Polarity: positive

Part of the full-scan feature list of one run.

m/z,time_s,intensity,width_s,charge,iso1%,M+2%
200.939,301,2.1e3,3,-,-,-
414.299,301,6.6e3,3,-,-,-
90.526,301,5.4e3,3,-,-,-
229.142,301,3.2e3,16,-,-,-
126.102,301,2.2e3,110,-,-,-
266.935,301,2.0e3,6,-,-,-
272.933,301,9.5e3,33,-,-,-
169.977,302,2.9e3,39,-,-,-
239.966,302,1.1e4,8,-,-,-
272.257,303,6.3e3,3,-,-,-
254.246,303,4.3e3,3,-,-,-
219.899,303,4.3e3,4,-,-,-
168.024,303,3.0e3,59,-,-,-
260.238,304,3.2e3,3,-,-,-
302.214,304,3.0e3,3,-,-,-
247.891,304,2.4e3,7,-,-,-
126.989,304,4.5e3,96,-,-,-
217.104,304,2.2e3,3,-,-,-
245.914,304,2.2e3,9,-,-,-
176.972,306,3.2e3,179,-,-,-
465.347,306,2.1e3,3,-,-,-
239.969,306,1.1e4,6,-,-,-
443.233,306,7.6e3,3,1,29,-
491.228,307,1.4e4,2,1,23,54
318.107,307,6.8e3,3,-,-,-
535.205,307,5.0e3,2,1,24,98
219.896,307,4.2e3,17,-,-,-
320.104,307,3.4e3,3,-,-,-
240.968,307,2.0e3,3,-,-,-
244.261,307,3.8e3,2,-,-,-
329.226,307,2.4e3,4,-,-,-
233.077,308,2.2e3,53,-,-,-
344.279,308,4.3e3,3,1,21,-
412.306,308,7.9e3,3,1,24,-
229.942,308,2.1e3,5,-,-,-
247.891,309,2.4e3,7,-,-,-
90.507,309,5.1e3,10,-,-,-
254.249,310,7.4e3,3,1,20,-
350.984,310,4.4e3,3,-,-,-
327.008,310,3.0e3,4,-,-,-
329.003,310,2.8e3,4,-,-,-
266.935,310,2.0e3,4,-,-,-
348.214,310,5.7e3,3,1,18,-
348.988,310,4.3e3,4,-,-,-
350.988,310,4.2e3,4,-,-,-
251.000,310,2.5e3,3,-,-,-
214.252,311,1.8e4,3,1,14,-
274.185,311,2.6e3,1,-,-,-
217.104,311,2.6e3,9,-,-,-
410.288,311,3.6e3,3,-,-,-
419.240,312,2.9e3,3,-,-,-
229.142,312,2.6e3,7,-,-,-
364.192,312,2.2e3,3,-,-,-
256.299,313,6.0e3,3,1,15,-
282.903,313,4.6e3,32,-,-,-
266.935,313,2.1e3,2,-,-,-
288.291,313,3.1e3,3,-,-,-
603.529,313,2.6e3,4,-,-,-
112.978,314,1.2e4,251,-,-,-
409.255,314,2.4e3,10,-,-,-
228.270,314,6.7e3,3,-,-,-
274.273,314,2.2e3,16,-,-,-
240.965,314,2.0e3,7,-,-,-
344.280,315,9.8e3,3,1,20,-
382.294,315,9.5e3,3,-,-,-
400.305,315,4.7e3,3,-,-,-
257.975,315,4.3e3,6,-,-,-
169.976,315,3.0e3,47,-,-,-
245.914,316,2.3e3,7,-,-,-
147.035,316,2.4e3,4,-,-,-
238.216,316,4.5e3,3,-,-,-
257.979,316,4.4e3,11,-,-,-
217.107,316,2.8e3,3,-,-,-
249.918,316,2.3e3,19,-,-,-
146.980,317,2.4e3,3,-,-,-
299.892,317,2.2e3,21,-,-,-
323.221,317,2.0e3,2,-,-,-
215.924,317,2.1e3,2,-,-,-
239.966,317,1.1e4,32,-,-,-
260.238,317,2.4e3,3,-,-,-
356.279,318,3.2e3,3,-,-,-
839.457,318,3.1e3,2,-,-,-
229.139,318,2.8e3,19,-,-,-
839.661,318,2.6e3,3,-,-,-
839.465,318,2.7e3,3,-,-,-
839.266,318,2.2e3,2,1,30,-
215.921,318,2.1e3,9,-,-,-
839.863,318,2.0e3,3,-,-,-
790.555,319,3.0e3,54,-,-,-
174.127,320,1.1e4,3,1,14,-
209.191,320,4.3e3,5,1,22,-
280.263,321,1.3e4,3,1,18,-
298.275,321,3.0e3,3,-,-,-
213.137,321,2.3e3,3,-,-,-
245.914,321,2.1e3,5,-,-,-
414.756,321,2.0e3,69,-,-,-
324.237,322,5.9e3,3,1,27,-
453.169,322,5.8e3,6,-,-,-
274.965,322,2.0e3,13,-,-,-
146.980,323,2.3e3,5,-,-,-
